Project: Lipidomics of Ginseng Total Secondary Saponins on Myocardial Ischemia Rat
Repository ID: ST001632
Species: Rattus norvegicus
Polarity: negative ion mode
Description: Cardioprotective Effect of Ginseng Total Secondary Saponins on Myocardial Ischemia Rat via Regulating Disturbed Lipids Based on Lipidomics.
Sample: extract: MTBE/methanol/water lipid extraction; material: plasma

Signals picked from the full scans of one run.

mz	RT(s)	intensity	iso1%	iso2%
723.503	196	3.3e4	38	8
836.588	202	4.0e4	47	12
1025.535	213	1.7e4	60	-
512.300	415	7.4e4	26	-
586.316	423	4.3e4	33	5
562.316	428	5.5e4	28	3
538.316	435	2.2e5	28	4
619.289	436	9.8e4	34	5
606.303	436	3.0e4	30	-
564.321	443	2.2e4	-	-
564.331	445	9.9e5	-	-
526.316	448	4.3e4	27	-
740.493	449	3.1e4	31	-
713.474	449	2.6e4	34	-
612.330	452	9.9e5	29	5
680.318	452	3.6e4	34	-
581.321	452	2.8e4	35	-
632.318	453	9.8e4	31	6
564.320	454	8.7e4	49	10
1155.666	454	3.5e4	57	20
694.289	454	1.9e4	-	-
554.302	455	2.2e4	24	29
1151.653	455	1.5e4	66	-
724.507	455	1.5e4	-	-
564.331	456	3.0e6	25	3
1083.665	456	2.4e5	54	18
1133.671	456	3.9e4	-	-
588.330	458	4.7e6	28	4
1107.665	458	3.4e5	57	20
610.336	458	2.3e4	28	-
634.336	458	1.9e4	-	-
1131.665	459	1.9e5	57	-
605.321	459	3.9e4	27	-
723.503	459	3.3e4	-	-
718.289	459	1.7e4	34	-
656.318	460	9.7e4	33	7
578.302	460	2.7e4	34	30
500.279	462	2.9e4	30	-
713.474	462	2.8e4	45	-
476.279	462	2.8e4	-	-
826.559	462	1.4e4	38	33
995.613	463	1.5e4	58	-
740.493	464	3.1e4	44	-
1059.665	465	5.6e4	49	16
540.320	466	7.4e4	-	-
541.324	469	1.7e4	23	-
676.306	469	1.4e4	-	-
614.346	471	8.7e4	31	5
820.517	474	3.7e4	53	11
608.318	477	2.0e5	32	4
530.302	477	3.5e4	26	31
670.289	477	2.5e4	34	-
1104.656	478	4.7e4	-	-
1025.635	478	1.4e4	73	-
1052.653	478	3.1e4	41	-
540.330	479	7.9e6	24	3
591.350	479	3.8e4	-	-
541.350	479	1.5e4	-	-
517.832	480	4.9e4	47	-
1035.663	481	1.4e6	56	17
1103.653	481	7.7e4	-	-
540.311	481	7.6e4	46	-
1085.680	481	7.0e4	57	-
540.321	481	6.8e4	-	-
480.310	481	1.7e4	-	-
586.336	482	6.3e4	34	-
1061.680	484	9.1e4	54	17
557.321	484	8.1e4	28	-
947.612	486	4.5e4	55	18
452.279	486	2.7e4	27	-
590.347	487	1.3e5	-	-
614.347	489	3.5e4	34	-
566.337	496	4.7e4	-	-
566.346	498	2.7e6	28	4
1087.696	498	2.1e5	59	20
634.334	498	1.8e5	29	5
583.337	498	6.6e4	29	3
1155.684	498	1.7e4	73	-
702.321	498	1.4e4	45	-
556.318	499	2.6e4	-	-
696.305	499	2.0e4	-	-
713.474	500	2.8e4	41	34
1047.702	501	2.3e4	55	19
526.352	503	7.5e4	33	4
594.339	503	2.1e4	23	-
524.336	505	7.5e4	27	-
592.323	505	1.7e4	27	-
616.362	506	6.1e4	33	6
554.347	513	3.1e5	29	4
622.334	513	4.2e4	31	-
571.337	513	1.8e4	31	-
592.362	515	2.2e5	30	4
660.350	515	1.6e4	41	-
554.338	517	1.7e4	28	-
599.320	518	1.4e5	30	5
620.355	518	2.3e4	26	-
552.368	519	1.7e5	32	4
550.352	520	3.0e4	37	7
580.362	527	3.8e4	31	-
740.493	528	2.9e4	-	-
568.340	530	3.7e4	-	-
1159.716	531	2.4e4	62	19
1091.728	532	2.7e5	60	20
698.320	532	2.7e4	-	-
568.349	533	6.1e4	40	8
586.356	533	2.3e4	12	-
704.337	533	1.9e4	-	-
713.474	534	2.6e4	-	-
480.310	539	3.3e4	18	-
637.353	540	5.7e4	21	-
585.352	541	8.6e4	-	-
568.338	542	8.6e4	29	-
1159.716	543	5.0e4	-	-
568.278	543	1.6e4	33	-
508.341	543	4.0e4	24	-
568.361	544	8.4e6	28	4
1091.726	544	1.6e6	56	19
569.375	544	1.7e4	-	-
614.368	545	6.1e4	42	-
545.864	545	3.2e4	52	-
1160.719	545	3.1e4	31	-
724.507	545	1.9e4	-	-
568.270	546	1.4e4	41	-
569.346	547	3.4e4	18	-
1108.717	547	2.5e4	67	-
636.349	548	2.0e5	-	-
723.503	548	4.4e4	-	-
558.334	548	3.4e4	32	-
1003.675	550	1.0e5	50	16
480.310	551	1.5e5	25	-
826.559	551	1.7e4	55	-
704.337	551	1.5e4	34	-
713.474	552	3.9e4	40	34
594.377	556	4.8e5	28	4
662.365	556	2.4e4	28	-
582.378	566	2.1e5	30	-
554.384	566	4.8e4	30	-
650.366	566	1.5e4	34	-
552.368	567	2.4e4	31	22
473.283	568	1.6e4	36	-
655.474	574	1.0e5	51	11
864.614	574	1.5e4	68	-
631.474	580	2.0e4	37	-
607.474	582	2.1e5	41	7
629.455	582	3.0e4	42	-
583.474	585	5.3e4	47	7
723.503	586	6.1e4	40	7
559.474	586	5.6e4	39	9
836.588	586	4.3e4	46	14
853.578	586	3.9e4	38	14
826.559	586	2.1e4	53	30
740.493	587	5.4e4	38	9
681.297	599	2.1e4	34	-
596.394	601	1.2e5	35	6
622.410	607	4.0e4	30	-
740.493	610	7.6e4	33	-
853.578	611	4.7e4	39	11
713.474	611	4.3e4	35	32
826.559	611	2.9e4	41	34
465.305	612	2.5e5	24	4
533.292	612	2.6e4	26	-
758.403	617	3.6e4	49	-
775.393	617	1.5e4	-	-
776.413	618	1.7e5	44	11
766.385	618	3.9e4	46	30
793.404	618	3.2e4	50	12
582.415	619	3.2e4	27	-
563.505	622	6.4e4	39	5
723.503	622	4.3e4	37	7
826.559	622	3.0e4	-	-
854.582	622	1.8e4	-	-
536.342	627	2.5e4	36	-
760.418	629	3.5e5	43	10
750.390	629	1.5e5	48	28
777.409	629	9.5e4	47	11
828.407	629	6.2e4	46	12
714.413	629	2.4e4	48	-
799.430	629	1.9e4	45	-
744.423	634	3.7e6	44	10
734.394	634	6.2e5	46	28
761.414	634	1.6e5	45	11
698.419	634	1.3e5	45	9
812.412	634	1.2e5	55	13
783.435	634	2.8e4	47	-
663.473	636	2.1e4	30	-
551.360	643	6.4e4	30	-
597.365	643	1.5e4	34	-
624.425	646	9.4e4	30	6
650.441	649	6.9e4	33	9
740.494	657	6.0e4	36	9
713.474	657	3.4e4	37	28
853.578	657	3.1e4	45	9
826.559	657	2.1e4	45	36
567.537	658	1.6e4	35	-
772.455	659	1.8e4	57	-
509.331	662	1.8e4	37	-
621.402	663	1.8e4	45	-
638.441	664	1.8e4	33	-
579.391	675	3.5e5	36	6
625.396	675	8.2e4	38	7
862.487	675	3.8e4	50	-
647.378	675	3.7e4	38	-
879.477	675	2.1e4	53	-
642.386	675	2.1e4	38	-
605.407	679	3.2e4	39	-
652.456	682	9.3e4	35	6
655.160	684	2.7e4	38	32
678.472	684	1.9e4	43	-
505.333	685	1.7e4	38	-
763.562	690	1.8e4	35	-
828.518	693	4.1e4	54	16
564.345	693	1.8e4	35	-
761.546	696	2.4e4	44	-
719.535	702	5.0e4	41	-
738.509	702	2.9e4	45	-
653.428	703	4.3e4	43	-
531.351	703	2.3e4	44	-
857.519	703	2.3e4	51	-
714.509	703	1.8e4	38	-
607.422	704	3.8e5	35	6
826.559	704	6.5e4	48	8
675.409	704	4.5e4	36	8
743.397	704	1.4e4	45	-
745.550	705	4.2e5	40	8
735.521	705	6.3e4	43	34
813.538	705	4.6e4	42	12
762.540	705	2.7e4	40	-
764.524	705	1.5e4	44	-
853.577	706	5.4e4	46	12
828.555	707	2.2e4	42	14
881.519	708	1.2e5	51	15
740.493	708	7.9e4	41	9
713.474	708	7.3e4	41	35
898.561	709	1.2e5	59	17
848.545	710	4.1e4	53	12
798.531	712	3.6e4	50	-
857.518	715	1.4e6	48	11
925.507	715	6.6e4	55	15
733.551	715	5.5e4	41	9
774.530	715	5.4e4	45	8
874.560	716	6.9e5	52	14
428.759	716	3.8e4	58	-
942.549	716	2.8e4	53	16
437.280	716	2.5e4	47	-
901.507	717	2.3e4	51	-
900.578	717	2.2e4	52	12
833.520	718	3.3e5	44	11
800.545	719	2.2e5	45	11
883.535	719	2.2e5	49	13
824.546	719	7.9e4	50	-
729.179	720	8.0e4	46	35
918.550	720	6.9e4	-	-
763.562	720	3.0e4	34	-
841.536	720	1.4e4	30	51
827.544	722	1.7e4	-	-
826.560	723	1.2e6	47	11
859.536	723	1.8e5	44	14
812.546	723	6.6e4	42	-
894.549	723	5.9e4	53	11
413.280	723	2.9e4	-	-
816.533	723	1.9e4	64	-
871.535	725	5.8e4	45	-
919.553	725	3.6e4	-	-
867.552	725	3.3e4	41	-
850.560	726	3.8e6	51	12
425.281	726	1.1e5	62	-
788.546	726	5.3e4	50	14
425.286	726	3.2e4	47	-
840.532	726	3.1e4	-	-
747.566	728	3.5e6	42	8
909.551	729	2.8e5	52	14
815.554	729	6.4e4	56	13
635.453	729	3.5e4	39	-
764.556	729	3.2e4	35	-
737.537	729	2.4e4	56	30
748.529	729	1.7e4	48	-
876.577	730	3.0e5	53	14
834.566	730	3.9e4	57	-
750.530	730	3.5e4	33	-
773.582	731	1.7e5	47	-
814.561	731	2.2e4	-	-
776.545	732	7.4e4	43	-
762.509	732	6.2e4	42	-
902.593	732	3.7e4	46	-
740.494	732	1.6e4	-	-
413.280	733	8.9e4	-	-
911.567	733	8.5e4	48	13
835.535	733	5.5e4	50	-
816.532	733	2.3e4	32	-
843.551	733	2.0e4	38	-
894.548	734	6.5e4	46	13
826.541	734	6.4e4	-	-
953.539	734	3.3e4	66	-
885.549	735	6.1e6	51	14
442.775	735	1.8e5	57	-
442.781	735	5.4e4	46	-
413.285	735	2.5e4	33	-
826.560	736	2.8e6	45	10
413.281	736	9.9e4	49	-
749.583	736	2.5e4	42	-
835.570	737	2.3e4	-	-
852.577	738	4.1e5	50	13
864.577	738	1.7e4	39	-
802.560	739	6.3e6	46	12
861.551	739	2.4e5	46	13
401.280	739	1.6e5	52	-
401.285	739	4.9e4	52	-
871.553	739	3.4e4	23	-
803.598	739	1.9e4	-	-
792.533	740	2.8e4	52	-
802.540	741	1.1e5	40	-
819.552	741	3.4e4	43	10
738.509	741	2.8e4	53	-
828.576	742	1.8e6	46	12
414.288	742	6.6e4	45	-
870.549	742	6.6e4	-	-
862.598	742	3.8e4	55	-
818.548	742	1.8e4	-	-
761.583	742	1.6e4	-	-
746.514	742	1.0e5	50	14
896.565	742	3.3e4	49	-
760.515	742	1.8e4	33	-
911.567	743	4.8e4	56	-
714.509	743	3.9e4	39	-
764.524	743	1.6e4	-	-
845.567	743	1.4e4	59	-
810.566	744	5.9e5	50	7
887.566	744	4.9e5	51	14
840.576	744	3.1e5	51	15
790.562	744	4.1e4	43	-
772.529	744	3.5e4	41	-
851.629	744	3.3e4	45	-
405.283	744	1.9e4	-	-
443.783	744	1.7e4	-	-
899.566	745	1.7e4	66	-
812.582	746	2.5e5	48	13
878.591	747	3.4e6	51	13
439.296	747	1.1e5	64	-
946.580	747	9.1e4	55	15
836.582	747	9.0e4	46	17
439.302	747	3.0e4	43	-
880.574	747	1.9e4	-	-
816.577	748	2.1e5	51	12
868.563	748	4.1e4	54	33
895.582	748	3.0e4	54	-
904.608	748	2.3e4	50	-
838.598	749	2.1e5	52	13
786.566	749	7.9e4	48	-
803.197	750	1.2e5	57	38
913.582	750	1.0e5	49	15
788.583	750	4.5e4	59	-
864.613	750	2.1e4	63	15
778.560	751	8.4e5	40	9
775.597	751	5.0e5	46	9
722.514	751	2.2e5	40	-
842.593	751	3.1e4	-	-
843.583	751	2.4e4	33	-
814.599	751	2.2e4	76	-
880.609	752	3.7e5	56	15
872.565	752	5.4e4	36	-
790.540	752	3.3e4	-	-
801.613	752	1.9e4	50	-
794.548	752	1.5e4	-	-
804.576	753	1.2e6	48	13
748.530	753	7.3e4	42	11
922.580	754	7.2e4	51	17
844.564	754	4.6e4	56	31
871.583	754	3.0e4	51	-
827.630	754	2.3e4	-	-
854.591	755	8.6e6	51	13
427.296	755	2.5e5	57	-
427.301	755	7.7e4	47	-
402.288	755	4.6e4	37	-
855.633	755	2.5e4	-	-
804.535	755	1.8e4	58	-
854.797	755	1.7e4	-	-
854.806	755	1.6e4	62	-
854.850	755	1.5e4	75	-
855.424	756	1.5e4	-	-
805.559	757	2.6e4	-	-
853.645	758	3.9e4	-	-
582.511	758	2.7e4	-	-
830.591	759	6.0e6	48	11
415.296	759	1.7e5	60	-
415.301	759	5.3e4	44	-
831.617	759	1.5e4	-	-
820.564	760	4.1e4	58	29
898.580	761	1.0e5	56	16
832.578	761	1.8e4	-	-
880.608	762	2.5e5	53	15
766.540	762	1.3e5	43	8
831.550	762	3.1e4	-	-
716.525	763	4.2e4	45	-
792.577	763	1.7e4	49	-
856.607	764	2.0e6	52	12
774.546	764	7.5e4	50	-
428.304	764	7.3e4	51	-
762.567	764	6.8e4	48	-
847.583	764	4.4e4	40	-
789.614	764	2.0e4	38	-
